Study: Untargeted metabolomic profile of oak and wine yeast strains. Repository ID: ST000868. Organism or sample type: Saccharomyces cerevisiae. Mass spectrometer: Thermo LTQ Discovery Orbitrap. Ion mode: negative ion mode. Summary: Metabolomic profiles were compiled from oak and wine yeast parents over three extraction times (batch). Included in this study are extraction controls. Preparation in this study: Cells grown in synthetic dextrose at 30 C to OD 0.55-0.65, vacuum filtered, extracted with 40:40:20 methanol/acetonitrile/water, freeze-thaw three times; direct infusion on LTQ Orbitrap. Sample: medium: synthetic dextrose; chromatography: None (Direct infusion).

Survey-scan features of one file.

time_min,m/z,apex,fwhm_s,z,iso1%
0.51,163.739,6.5e4,4,-,-
0.51,163.723,5.0e4,4,-,-
0.51,72.759,4.5e4,3,-,-
0.51,72.756,3.4e4,3,-,-
0.52,655.030,3.1e5,3,-,-
0.52,654.675,1.3e5,5,-,-
0.52,654.749,1.3e5,8,-,-
0.52,326.557,9.8e4,5,-,-
0.52,654.466,8.0e4,3,-,-
0.52,654.437,6.8e4,2,-,-
0.52,679.513,5.4e4,4,-,-
0.52,72.775,4.3e4,3,-,-
0.52,72.738,2.2e4,3,-,-
0.53,163.697,4.0e4,3,-,-
0.54,655.412,3.2e5,3,-,-
0.54,163.854,8.1e4,11,-,-
0.54,163.861,7.2e4,9,-,-
0.55,655.159,4.5e5,7,-,-
0.55,655.180,3.1e5,6,3,81
0.55,655.540,1.3e5,10,-,-
0.55,163.791,9.8e4,2,-,-
0.55,72.830,5.2e4,5,-,-
0.55,72.841,3.2e4,7,-,-
0.55,163.732,8.2e4,4,-,-
0.55,163.798,6.6e4,7,-,-
0.55,196.493,2.2e4,5,-,-
0.56,163.815,1.2e5,8,-,-
0.57,655.390,3.6e5,9,3,76
0.57,655.480,3.6e5,3,-,-
0.57,655.432,2.8e5,5,-,-
0.57,326.567,1.5e5,7,-,-
0.57,163.882,1.1e5,2,-,-
0.57,163.899,8.6e4,5,-,-
0.57,72.848,4.8e4,7,-,-
0.57,72.845,4.3e4,8,-,-
0.57,72.847,3.9e4,4,-,-
0.57,93.035,3.0e4,4,-,-
0.58,163.925,7.4e4,3,-,-
0.58,163.920,5.4e4,3,-,-
0.58,72.863,4.0e4,3,-,-
0.58,72.865,3.8e4,3,-,-
0.58,72.850,3.8e4,7,-,-
0.58,171.139,3.5e4,4,-,-
0.58,81.644,3.0e4,24,-,-
0.59,655.613,2.0e5,3,-,-
0.59,195.676,6.5e4,4,-,-
0.59,91.040,3.9e4,3,-,-
0.59,419.487,3.6e4,7,-,-
0.59,326.586,1.8e5,4,-,-
0.59,655.754,1.4e5,4,-,-
0.59,163.915,7.9e4,5,-,-
0.60,163.864,6.8e4,7,-,-
0.60,326.621,4.7e4,5,-,-
0.60,72.856,4.1e4,4,-,-
0.61,655.117,3.7e5,6,-,-
0.61,72.783,7.4e4,13,-,-
0.61,326.613,4.6e4,10,-,-
0.62,655.022,3.4e5,3,-,-
0.62,163.756,7.7e4,3,-,-
0.62,163.746,6.2e4,2,-,-
0.62,163.739,6.0e4,4,-,-
0.62,326.553,5.1e4,3,-,-
0.62,679.509,4.7e4,3,-,-
0.62,199.170,2.6e4,4,-,-
0.63,654.626,5.2e4,5,-,-
0.64,655.372,3.0e5,7,-,-
0.64,655.729,1.0e5,4,-,-
0.64,72.812,4.3e4,9,-,-
0.64,395.246,3.9e4,4,-,-
0.64,655.057,2.7e5,4,-,-
0.64,655.673,9.3e4,2,-,-
0.64,72.806,7.7e4,4,-,-
0.65,72.753,2.7e4,2,-,-
0.66,654.892,1.4e5,4,-,-
0.66,104.044,3.3e4,6,-,-
0.66,163.692,2.4e4,4,-,-
0.67,419.479,3.8e4,5,-,-
0.68,72.816,1.1e5,4,-,-
0.68,72.839,5.4e4,10,-,-
0.68,654.551,4.8e4,4,-,-
0.69,654.811,1.6e5,5,-,-
0.69,654.784,1.2e5,9,-,-
0.70,655.092,2.4e5,4,-,-
0.70,655.889,5.3e4,4,-,-
0.70,117.041,3.0e4,5,-,-
0.71,655.666,1.4e5,3,-,-
0.71,326.559,1.3e5,7,-,-
0.71,99.043,2.9e4,7,-,-
0.72,654.799,3.6e5,3,-,-
0.72,654.708,1.9e5,2,-,-
0.72,163.706,5.2e4,10,-,-
